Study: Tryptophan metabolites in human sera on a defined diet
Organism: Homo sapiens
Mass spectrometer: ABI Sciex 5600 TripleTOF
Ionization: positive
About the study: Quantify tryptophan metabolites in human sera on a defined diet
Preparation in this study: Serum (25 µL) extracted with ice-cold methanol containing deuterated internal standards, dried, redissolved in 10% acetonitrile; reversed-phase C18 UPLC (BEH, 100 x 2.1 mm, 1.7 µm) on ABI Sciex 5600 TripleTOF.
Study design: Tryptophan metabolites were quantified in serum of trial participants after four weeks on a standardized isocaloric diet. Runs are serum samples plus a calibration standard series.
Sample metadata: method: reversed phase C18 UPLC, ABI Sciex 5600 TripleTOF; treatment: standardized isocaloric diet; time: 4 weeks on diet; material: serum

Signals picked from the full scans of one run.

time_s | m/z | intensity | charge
363 | 90.516 | 4.3e2 | -
363 | 313.182 | 4.2e2 | -
363 | 225.135 | 3.4e2 | -
363 | 128.982 | 2.9e2 | -
363 | 127.051 | 2.7e2 | -
363 | 91.062 | 2.6e2 | -
363 | 145.969 | 2.4e2 | -
363 | 141.106 | 2.4e2 | -
363 | 93.078 | 2.4e2 | -
363 | 371.147 | 2.2e2 | -
363 | 215.995 | 2.0e2 | -
363 | 129.064 | 1.9e2 | -
363 | 108.970 | 1.9e2 | -
363 | 273.163 | 1.9e2 | -
363 | 187.976 | 1.8e2 | -
363 | 119.098 | 1.8e2 | -
363 | 130.020 | 1.8e2 | -
363 | 167.122 | 1.8e2 | -
363 | 133.115 | 1.7e2 | -
363 | 225.285 | 1.7e2 | -
363 | 91.511 | 1.6e2 | -
363 | 239.156 | 1.6e2 | -
363 | 131.130 | 1.5e2 | -
363 | 175.056 | 1.5e2 | -
363 | 107.095 | 1.4e2 | -
363 | 231.145 | 1.4e2 | -
363 | 125.997 | 1.3e2 | -
363 | 125.975 | 1.3e2 | -
363 | 124.051 | 1.2e2 | -
363 | 59.053 | 1.2e2 | -
363 | 154.103 | 1.1e2 | -
363 | 271.293 | 1.1e2 | -
363 | 97.073 | 8.8e1 | -
363 | 82.020 | 6.1e1 | -
363 | 184.983 | 4.6e1 | -
366 | 109.110 | 8.9e2 | -
366 | 215.150 | 3.8e2 | -
366 | 151.090 | 3.7e2 | -
366 | 151.125 | 1.5e2 | -
366 | 137.109 | 1.3e2 | -
366 | 196.117 | 1.3e2 | -
366 | 197.933 | 7.9e1 | -
366 | 223.089 | 7.6e1 | -
368 | 271.079 | 2.0e2 | -
368 | 127.086 | 5.5e1 | -
370 | 186.241 | 6.4e2 | 1
370 | 125.070 | 5.3e2 | -
370 | 219.146 | 2.9e2 | -
370 | 297.168 | 1.2e2 | -
370 | 99.089 | 5.6e1 | -
370 | 147.093 | 5.4e1 | -
370 | 74.942 | 5.1e1 | -
373 | 178.104 | 5.4e2 | -
373 | 218.048 | 2.3e2 | -
373 | 132.093 | 2.2e2 | -
373 | 219.196 | 1.7e2 | -
373 | 147.127 | 9.7e1 | -
373 | 200.099 | 7.7e1 | -
375 | 125.107 | 3.0e2 | -
375 | 186.132 | 1.2e2 | -
375 | 153.142 | 1.1e2 | -
375 | 188.031 | 8.6e1 | -
375 | 170.106 | 8.4e1 | -
375 | 150.142 | 8.0e1 | -
375 | 111.974 | 8.0e1 | -
375 | 118.949 | 7.1e1 | -
375 | 129.984 | 6.9e1 | -
375 | 215.997 | 6.8e1 | -
375 | 131.064 | 4.8e1 | -
377 | 241.171 | 6.9e2 | -
377 | 303.213 | 6.4e2 | -
377 | 377.260 | 5.8e2 | 1
377 | 215.047 | 2.9e2 | -
377 | 139.088 | 2.7e2 | -
377 | 355.274 | 2.3e2 | -
377 | 281.228 | 1.8e2 | -
377 | 185.112 | 6.5e1 | -
377 | 273.200 | 5.2e1 | -
377 | 193.940 | 4.8e1 | -
380 | 141.996 | 8.3e1 | -
380 | 122.092 | 6.9e1 | -
382 | 217.129 | 4.9e2 | -
382 | 209.102 | 1.3e2 | -
382 | 199.124 | 8.6e1 | -
382 | 235.120 | 7.4e1 | -
382 | 72.086 | 6.1e1 | -
382 | 180.086 | 5.9e1 | -
382 | 241.912 | 5.2e1 | -
382 | 188.114 | 5.1e1 | -
382 | 85.035 | 3.7e1 | -
384 | 130.077 | 8.3e2 | -
384 | 153.038 | 7.1e2 | -
384 | 191.960 | 1.8e2 | -
384 | 327.117 | 1.7e2 | -
384 | 213.144 | 1.7e2 | -
384 | 146.074 | 1.6e2 | -
384 | 135.093 | 1.5e2 | -
384 | 163.092 | 1.4e2 | -
384 | 240.115 | 1.3e2 | -
384 | 138.068 | 1.3e2 | -
384 | 230.125 | 9.3e1 | -
384 | 213.910 | 8.3e1 | -
384 | 95.056 | 8.1e1 | -
384 | 158.170 | 7.1e1 | -
384 | 83.055 | 5.6e1 | -
384 | 132.015 | 5.5e1 | -
386 | 179.125 | 2.4e2 | -
386 | 151.127 | 2.0e2 | -
386 | 161.113 | 7.9e1 | -
386 | 116.081 | 6.6e1 | -
389 | 159.129 | 6.7e1 | -
393 | 171.014 | 6.2e2 | -
393 | 87.050 | 4.0e2 | -
393 | 153.106 | 2.7e2 | -
393 | 279.127 | 2.1e2 | -
393 | 303.920 | 1.4e2 | -
393 | 218.952 | 1.3e2 | -
393 | 355.151 | 1.3e2 | -
393 | 223.157 | 1.3e2 | -
393 | 391.246 | 1.2e2 | -
393 | 265.135 | 1.1e2 | -
393 | 163.055 | 9.5e1 | -
393 | 210.134 | 9.5e1 | -
393 | 169.140 | 9.4e1 | -
393 | 141.082 | 8.9e1 | -
393 | 181.141 | 5.3e1 | -
396 | 245.166 | 7.0e2 | -
396 | 139.089 | 1.6e2 | -
396 | 237.195 | 1.6e2 | -
398 | 125.107 | 2.1e2 | -
403 | 109.111 | 6.8e2 | -
403 | 421.296 | 4.9e2 | -
403 | 399.309 | 3.5e2 | -
403 | 188.071 | 3.3e2 | -
403 | 215.045 | 3.3e2 | -
403 | 271.183 | 2.7e2 | -
403 | 140.082 | 2.3e2 | -
403 | 123.065 | 2.3e2 | -
403 | 131.130 | 2.3e2 | -
403 | 179.088 | 2.0e2 | -
403 | 110.970 | 1.7e2 | -
403 | 367.345 | 1.6e2 | -
403 | 182.981 | 1.6e2 | -
403 | 138.001 | 1.6e2 | -
403 | 132.976 | 1.5e2 | -
403 | 225.136 | 1.5e2 | -
403 | 85.947 | 1.5e2 | -
403 | 158.019 | 1.4e2 | -
403 | 113.070 | 1.3e2 | -
403 | 81.944 | 1.3e2 | -
403 | 86.103 | 9.2e1 | -
403 | 187.977 | 9.1e1 | -
403 | 223.193 | 7.4e1 | -
405 | 175.052 | 8.3e2 | -
405 | 137.073 | 7.7e2 | -
405 | 97.975 | 5.3e2 | -
405 | 325.260 | 4.2e2 | -
405 | 260.064 | 4.0e2 | -
405 | 301.183 | 3.4e2 | -
405 | 152.030 | 3.0e2 | -
405 | 327.119 | 1.8e2 | -
405 | 110.069 | 1.4e2 | -
405 | 245.103 | 1.1e2 | -
405 | 195.086 | 1.1e2 | -
405 | 165.076 | 7.5e1 | -
405 | 83.055 | 6.7e1 | -
405 | 79.005 | 6.4e1 | -
405 | 101.068 | 6.1e1 | -
407 | 347.249 | 6.8e2 | -
407 | 183.122 | 5.5e2 | -
407 | 158.133 | 2.0e2 | -
407 | 129.984 | 1.5e2 | -
407 | 140.004 | 9.4e1 | -
407 | 121.039 | 7.9e1 | -
409 | 182.102 | 1.5e2 | -
409 | 186.168 | 1.4e2 | -
412 | 155.122 | 6.2e2 | -
412 | 137.110 | 2.7e2 | -
412 | 279.128 | 1.7e2 | -
412 | 121.076 | 1.6e2 | -
412 | 165.109 | 1.5e2 | -
412 | 133.941 | 1.4e2 | -
412 | 243.911 | 1.1e2 | -
412 | 147.128 | 1.0e2 | -
412 | 105.964 | 1.0e2 | -
412 | 168.084 | 6.8e1 | -
412 | 143.094 | 6.8e1 | -
412 | 118.133 | 6.6e1 | -
414 | 267.151 | 5.3e2 | -
414 | 227.154 | 3.1e2 | -
414 | 119.097 | 2.7e2 | -
414 | 195.121 | 2.4e2 | -
414 | 290.232 | 1.9e2 | -
414 | 249.140 | 1.2e2 | -
414 | 139.053 | 8.9e1 | -
414 | 112.086 | 6.7e1 | -
414 | 81.059 | 5.5e1 | -
414 | 75.049 | 5.1e1 | -
416 | 236.965 | 5.4e2 | -
416 | 274.202 | 4.1e2 | -
416 | 213.136 | 3.5e2 | -
416 | 241.128 | 3.1e2 | -
416 | 313.185 | 2.9e2 | -
416 | 185.110 | 2.8e2 | -
416 | 206.107 | 2.7e2 | -
416 | 225.936 | 1.9e2 | -
416 | 371.361 | 1.6e2 | -
416 | 137.077 | 1.5e2 | -
416 | 218.129 | 1.4e2 | -
416 | 211.125 | 1.4e2 | -
416 | 162.014 | 1.2e2 | -
416 | 186.005 | 1.1e2 | -
416 | 98.068 | 8.2e1 | -
419 | 72.942 | 2.6e2 | -
419 | 125.071 | 1.0e2 | -
421 | 465.328 | 7.7e2 | -
421 | 126.976 | 6.8e2 | -
421 | 128.963 | 6.3e2 | -
421 | 229.167 | 5.8e2 | -
421 | 205.109 | 5.5e2 | -
421 | 118.096 | 5.0e2 | -
421 | 351.198 | 4.9e2 | -
421 | 341.135 | 3.8e2 | -
421 | 149.107 | 3.7e2 | -
421 | 271.295 | 3.6e2 | -
421 | 261.165 | 3.3e2 | -
421 | 115.099 | 3.3e2 | -
421 | 95.093 | 3.3e2 | -
421 | 140.107 | 3.0e2 | -
421 | 251.159 | 2.8e2 | -
421 | 101.972 | 2.7e2 | -
421 | 108.090 | 2.3e2 | -
421 | 100.942 | 2.3e2 | -
421 | 370.397 | 2.2e2 | -
421 | 101.949 | 2.1e2 | -
421 | 187.080 | 2.1e2 | -
421 | 258.916 | 2.0e2 | -
421 | 193.105 | 2.0e2 | -
421 | 107.959 | 2.0e2 | -
421 | 255.151 | 1.8e2 | -
421 | 243.148 | 1.8e2 | -
421 | 104.018 | 1.7e2 | -
421 | 129.081 | 1.7e2 | -
421 | 218.953 | 1.7e2 | -
421 | 94.072 | 1.6e2 | -
421 | 91.512 | 1.6e2 | -
421 | 172.114 | 1.5e2 | -
421 | 87.950 | 1.4e2 | -
421 | 99.957 | 1.4e2 | -
421 | 105.078 | 1.3e2 | -
421 | 138.069 | 1.3e2 | -
421 | 135.057 | 1.3e2 | -
421 | 113.117 | 1.3e2 | -
421 | 191.090 | 1.3e2 | -
421 | 184.906 | 1.3e2 | -
421 | 217.885 | 1.2e2 | -
421 | 84.951 | 1.2e2 | -
421 | 126.067 | 1.1e2 | -
421 | 286.168 | 9.5e1 | -
421 | 116.081 | 8.1e1 | -
421 | 154.982 | 7.0e1 | -
421 | 161.114 | 4.9e1 | -
423 | 124.976 | 8.8e2 | -
423 | 126.973 | 5.4e2 | -
423 | 143.973 | 4.7e2 | -
423 | 208.967 | 4.3e2 | -
423 | 190.954 | 3.3e2 | -
423 | 71.934 | 3.3e2 | -
423 | 149.058 | 3.1e2 | -
423 | 55.011 | 2.7e2 | -
423 | 130.062 | 2.6e2 | -
423 | 173.096 | 2.2e2 | -
423 | 84.003 | 1.9e2 | -
423 | 102.021 | 9.8e1 | -
423 | 85.001 | 9.5e1 | -
423 | 59.052 | 9.2e1 | -
423 | 68.998 | 8.2e1 | -
423 | 195.143 | 7.6e1 | -
423 | 102.962 | 6.2e1 | -
426 | 115.974 | 8.1e2 | -
426 | 195.933 | 8.0e2 | -
426 | 122.107 | 6.4e2 | 1
426 | 335.165 | 6.0e2 | -
426 | 141.972 | 5.7e2 | -
426 | 186.976 | 5.3e2 | -
426 | 220.137 | 5.3e2 | 1
426 | 361.229 | 4.5e2 | -
426 | 389.262 | 4.4e2 | -
426 | 100.965 | 4.2e2 | -
426 | 369.294 | 4.0e2 | -
426 | 151.089 | 3.6e2 | -
426 | 99.976 | 3.6e2 | -
426 | 251.213 | 3.3e2 | -
426 | 157.982 | 3.2e2 | -
426 | 219.198 | 3.1e2 | -
426 | 130.099 | 3.0e2 | -
426 | 97.963 | 2.9e2 | -
426 | 199.116 | 2.8e2 | -
426 | 237.138 | 2.7e2 | -
426 | 94.973 | 2.5e2 | -
426 | 158.097 | 2.5e2 | -
426 | 102.100 | 2.5e2 | -
426 | 223.120 | 2.4e2 | -
426 | 98.991 | 2.4e2 | -
426 | 144.115 | 2.3e2 | -
426 | 121.113 | 2.3e2 | -
426 | 161.028 | 2.3e2 | -
426 | 178.139 | 2.2e2 | -
426 | 136.124 | 2.1e2 | -
426 | 122.975 | 2.0e2 | -
426 | 145.968 | 2.0e2 | -
426 | 225.985 | 1.9e2 | -
426 | 115.950 | 1.8e2 | -
426 | 275.920 | 1.7e2 | -
426 | 270.309 | 1.7e2 | -
426 | 358.242 | 1.7e2 | -
426 | 197.933 | 1.7e2 | -
426 | 144.080 | 1.6e2 | -
426 | 128.982 | 1.6e2 | -
426 | 175.056 | 1.6e2 | -
426 | 167.934 | 1.5e2 | -
426 | 116.985 | 1.3e2 | -
426 | 108.054 | 1.2e2 | -
426 | 83.946 | 1.1e2 | -
426 | 144.997 | 1.1e2 | -
426 | 172.151 | 9.7e1 | -
426 | 152.086 | 9.1e1 | -
426 | 184.980 | 8.1e1 | -
426 | 143.949 | 5.3e1 | -
428 | 156.982 | 3.8e2 | -
428 | 235.018 | 3.2e2 | -
428 | 69.998 | 2.9e2 | -
428 | 123.058 | 2.7e2 | -
428 | 153.143 | 2.2e2 | -
428 | 392.282 | 2.0e2 | -
428 | 69.049 | 1.7e2 | -
428 | 200.149 | 1.0e2 | -
428 | 230.167 | 5.9e1 | -
428 | 79.060 | 5.6e1 | -
428 | 133.040 | 4.8e1 | -
430 | 189.109 | 2.4e2 | -
430 | 167.087 | 1.5e2 | -
430 | 131.963 | 6.6e1 | -
432 | 55.937 | 3.3e2 | -
432 | 283.142 | 2.9e2 | -
432 | 69.018 | 6.8e1 | -
432 | 200.095 | 6.7e1 | -
435 | 391.278 | 8.6e2 | -
435 | 134.073 | 4.9e2 | -
435 | 193.143 | 3.6e2 | -
435 | 234.007 | 3.3e2 | -
435 | 146.074 | 3.2e2 | -
435 | 383.343 | 2.8e2 | -
435 | 179.126 | 2.5e2 | -
435 | 211.156 | 2.2e2 | -
435 | 145.063 | 1.9e2 | -
435 | 281.170 | 1.9e2 | -
435 | 234.118 | 1.8e2 | -
435 | 261.158 | 1.7e2 | -
435 | 188.088 | 1.5e2 | -
435 | 371.147 | 1.5e2 | -
435 | 287.180 | 1.5e2 | -
435 | 153.071 | 1.2e2 | -
435 | 208.052 | 1.1e2 | -
435 | 200.115 | 1.1e2 | -
435 | 87.948 | 9.8e1 | -
435 | 124.051 | 8.9e1 | -
435 | 120.092 | 7.8e1 | -
435 | 176.991 | 6.6e1 | -
437 | 341.151 | 8.4e2 | -
437 | 175.081 | 6.8e2 | -
437 | 167.124 | 2.0e2 | -
437 | 315.213 | 1.7e2 | -
437 | 191.127 | 1.2e2 | -
437 | 132.079 | 1.1e2 | -
437 | 53.847 | 8.5e1 | -
437 | 64.002 | 6.6e1 | -
437 | 82.020 | 5.7e1 | -
439 | 141.002 | 2.5e2 | -
439 | 207.124 | 1.6e2 | -
439 | 172.010 | 1.1e2 | -
439 | 166.102 | 9.6e1 | -
439 | 155.018 | 9.0e1 | -
442 | 317.232 | 8.6e2 | -
442 | 253.172 | 6.6e2 | -
442 | 351.198 | 5.1e2 | -
442 | 334.262 | 2.6e2 | -
442 | 295.247 | 2.1e2 | -
442 | 241.133 | 2.1e2 | -
442 | 371.362 | 1.9e2 | -
442 | 235.122 | 1.4e2 | -
442 | 201.134 | 1.2e2 | -
442 | 237.141 | 1.1e2 | -
442 | 297.167 | 9.7e1 | -
442 | 384.348 | 8.7e1 | -
442 | 170.133 | 6.5e1 | -
442 | 160.112 | 6.3e1 | -
444 | 109.110 | 4.9e2 | -
444 | 355.155 | 2.7e2 | -
444 | 127.051 | 2.4e2 | -
